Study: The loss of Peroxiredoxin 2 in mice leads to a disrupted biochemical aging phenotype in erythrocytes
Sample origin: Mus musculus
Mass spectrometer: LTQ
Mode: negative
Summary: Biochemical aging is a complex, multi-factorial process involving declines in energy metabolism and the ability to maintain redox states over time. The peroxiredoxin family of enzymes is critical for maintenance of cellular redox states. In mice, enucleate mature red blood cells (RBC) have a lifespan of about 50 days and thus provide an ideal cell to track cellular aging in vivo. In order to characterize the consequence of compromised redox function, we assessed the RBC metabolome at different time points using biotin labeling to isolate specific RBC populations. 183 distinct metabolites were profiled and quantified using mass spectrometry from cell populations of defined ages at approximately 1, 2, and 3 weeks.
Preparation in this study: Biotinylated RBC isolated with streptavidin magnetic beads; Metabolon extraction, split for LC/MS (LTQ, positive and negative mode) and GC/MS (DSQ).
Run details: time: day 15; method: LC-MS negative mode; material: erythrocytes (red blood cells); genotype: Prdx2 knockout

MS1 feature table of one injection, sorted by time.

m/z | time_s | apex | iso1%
624.9 | 129 | 1.3e4 | -
292.0 | 129 | 7.3e3 | -
270.2 | 129 | 2.6e3 | -
244.2 | 129 | 2.3e3 | -
478.2 | 129 | 1.6e3 | 36
268.2 | 129 | 1.4e3 | -
269.3 | 129 | 7.1e3 | -
339.2 | 129 | 6.7e3 | 21
438.4 | 129 | 2.7e3 | -
274.2 | 129 | 1.8e3 | -
647.9 | 130 | 1.8e3 | -
646.3 | 130 | 1.6e3 | -
246.1 | 130 | 1.5e3 | -
313.8 | 132 | 1.6e3 | -
291.2 | 132 | 1.4e3 | -
303.0 | 132 | 1.3e3 | -
363.3 | 132 | 1.9e3 | -
381.1 | 132 | 1.5e3 | -
374.8 | 133 | 1.4e3 | -
144.3 | 133 | 3.9e3 | -
250.5 | 133 | 1.7e3 | -
192.1 | 133 | 9.3e3 | -
338.6 | 133 | 1.4e3 | -
206.2 | 134 | 2.0e3 | -
311.3 | 134 | 1.6e3 | -
293.2 | 134 | 1.4e3 | -
191.1 | 135 | 3.7e3 | -
326.9 | 135 | 2.2e3 | -
247.0 | 135 | 1.4e3 | -
312.2 | 135 | 1.3e3 | -
328.8 | 136 | 2.9e3 | -
266.7 | 136 | 1.8e3 | -
529.3 | 136 | 1.7e3 | -
324.4 | 136 | 1.3e3 | -
333.6 | 136 | 1.6e3 | -
300.4 | 136 | 1.6e3 | -
452.6 | 136 | 1.3e3 | -
250.2 | 137 | 1.7e3 | -
258.9 | 137 | 1.6e3 | -
122.4 | 137 | 1.5e4 | -
328.3 | 137 | 2.2e3 | -
419.3 | 137 | 1.5e3 | -
338.6 | 138 | 2.2e3 | -
366.4 | 138 | 1.6e3 | -
312.5 | 138 | 1.7e3 | -
315.0 | 138 | 1.5e3 | -
391.1 | 139 | 2.6e3 | 32
160.2 | 139 | 2.3e3 | -
327.3 | 139 | 2.0e3 | -
270.2 | 140 | 1.9e3 | -
226.1 | 141 | 2.0e3 | -
372.9 | 141 | 1.7e3 | -
445.0 | 141 | 1.4e3 | -
383.3 | 141 | 8.1e3 | 24
266.5 | 141 | 1.8e3 | -
250.8 | 143 | 2.4e3 | -
313.2 | 143 | 1.5e3 | -
330.3 | 144 | 2.0e3 | -
440.5 | 144 | 1.4e3 | -
324.7 | 144 | 1.4e3 | -
206.2 | 146 | 3.2e3 | -
339.8 | 146 | 1.5e3 | -
296.6 | 146 | 1.4e3 | -
238.1 | 146 | 3.6e3 | -
372.7 | 146 | 1.9e3 | -
288.8 | 147 | 1.3e3 | -
250.3 | 147 | 1.6e3 | -
338.8 | 148 | 1.7e3 | -
246.2 | 148 | 1.4e3 | -
332.7 | 148 | 1.3e3 | -
325.0 | 148 | 1.5e3 | -
126.2 | 149 | 1.2e4 | -
144.3 | 149 | 4.3e3 | -
254.4 | 149 | 1.1e4 | -
272.1 | 149 | 5.0e3 | 29
125.1 | 149 | 3.6e3 | -
311.3 | 149 | 1.8e3 | -
316.0 | 149 | 2.1e3 | -
498.4 | 149 | 1.7e3 | -
339.2 | 149 | 1.5e3 | -
333.3 | 149 | 1.3e3 | -
216.2 | 150 | 1.6e3 | -
298.4 | 150 | 1.6e3 | -
237.1 | 151 | 3.1e3 | -
427.3 | 151 | 7.0e3 | 25
328.7 | 151 | 2.8e3 | -
224.2 | 151 | 1.5e3 | -
440.7 | 151 | 1.4e3 | -
327.7 | 152 | 1.6e3 | -
333.9 | 152 | 1.5e3 | -
314.8 | 152 | 1.5e3 | -
148.1 | 152 | 8.5e3 | -
316.9 | 152 | 2.7e3 | -
338.3 | 152 | 2.5e3 | -
242.4 | 152 | 1.7e3 | -
228.3 | 153 | 3.0e3 | -
265.1 | 154 | 1.4e3 | -
329.2 | 154 | 2.3e3 | -
316.3 | 154 | 1.8e3 | -
670.4 | 154 | 1.3e3 | -
357.0 | 154 | 3.7e3 | -
330.6 | 154 | 2.7e3 | -
266.7 | 154 | 2.1e3 | -
333.5 | 154 | 1.6e3 | -
312.4 | 155 | 2.1e3 | -
398.7 | 155 | 1.4e3 | -
170.2 | 157 | 3.9e3 | -
228.3 | 157 | 3.3e3 | -
389.1 | 157 | 2.9e3 | 30
574.0 | 157 | 1.5e3 | 46
240.1 | 157 | 1.5e3 | -
313.1 | 157 | 1.5e3 | -
418.2 | 158 | 1.8e3 | -
501.7 | 158 | 1.3e3 | -
194.2 | 158 | 4.0e3 | -
280.4 | 158 | 2.2e3 | -
267.1 | 159 | 2.4e3 | -
314.1 | 159 | 1.5e3 | -
300.9 | 160 | 3.6e3 | -
372.8 | 160 | 2.4e3 | -
286.9 | 160 | 3.9e3 | -
363.1 | 160 | 2.0e3 | -
324.8 | 160 | 1.4e3 | -
225.1 | 160 | 2.6e3 | -
330.8 | 160 | 2.0e3 | -
471.3 | 161 | 7.6e3 | 24
132.2 | 161 | 3.1e3 | -
268.2 | 161 | 1.7e3 | -
237.1 | 161 | 2.1e3 | -
206.2 | 161 | 2.0e3 | -
187.1 | 162 | 5.6e3 | -
350.6 | 162 | 1.6e3 | -
272.5 | 162 | 1.5e3 | -
367.2 | 163 | 2.4e3 | -
369.0 | 163 | 1.8e3 | -
259.9 | 163 | 1.3e3 | -
250.6 | 163 | 3.7e3 | -
366.7 | 164 | 2.8e3 | -
274.6 | 164 | 1.4e3 | -
122.4 | 165 | 1.1e4 | -
203.1 | 165 | 4.3e3 | -
238.2 | 165 | 3.8e3 | -
338.6 | 165 | 2.1e3 | -
460.2 | 165 | 2.0e3 | -
204.2 | 165 | 1.5e3 | -
328.8 | 165 | 3.0e3 | -
226.3 | 165 | 1.4e3 | -
177.1 | 165 | 9.0e3 | -
250.9 | 165 | 3.4e3 | 28
120.3 | 166 | 3.9e3 | -
217.0 | 166 | 3.4e3 | -
418.5 | 166 | 1.5e3 | -
228.9 | 166 | 9.6e3 | -
156.4 | 166 | 2.8e3 | -
244.2 | 166 | 2.4e3 | -
262.3 | 166 | 1.8e3 | -
365.2 | 166 | 1.8e3 | -
322.8 | 166 | 1.5e3 | -
301.1 | 167 | 2.0e3 | -
128.2 | 167 | 1.7e3 | -
191.2 | 167 | 2.7e3 | -
316.6 | 167 | 2.6e3 | -
220.3 | 167 | 1.7e3 | -
440.4 | 167 | 1.5e3 | -
329.7 | 167 | 1.4e3 | -
266.6 | 168 | 2.3e3 | -
300.3 | 168 | 1.6e3 | -
413.2 | 168 | 5.8e3 | 32
327.3 | 168 | 1.7e3 | -
435.2 | 169 | 1.5e3 | 35
242.2 | 169 | 1.4e3 | -
515.3 | 169 | 6.0e3 | 41
334.6 | 169 | 2.1e3 | 25
412.4 | 170 | 1.3e3 | -
314.9 | 170 | 1.5e3 | -
328.8 | 170 | 3.5e3 | -
242.5 | 170 | 2.0e3 | -
204.3 | 170 | 1.5e3 | -
250.9 | 171 | 3.4e3 | 28
312.3 | 171 | 2.0e3 | -
244.3 | 171 | 1.9e3 | -
286.4 | 171 | 1.4e3 | -
574.0 | 171 | 2.0e3 | 55
280.3 | 172 | 2.2e3 | -
339.3 | 172 | 1.7e3 | -
327.0 | 172 | 2.4e3 | -
270.3 | 172 | 2.4e3 | -
272.3 | 172 | 1.5e3 | -
223.1 | 173 | 9.8e3 | 22
284.4 | 173 | 7.3e3 | -
132.2 | 173 | 3.5e3 | -
365.8 | 173 | 1.5e3 | -
286.9 | 173 | 1.4e3 | -
246.8 | 174 | 5.6e3 | -
642.0 | 174 | 4.4e3 | -
295.4 | 174 | 4.2e3 | -
296.2 | 174 | 3.5e3 | -
423.1 | 174 | 2.7e3 | -
263.1 | 174 | 2.7e3 | -
221.0 | 174 | 1.8e3 | -
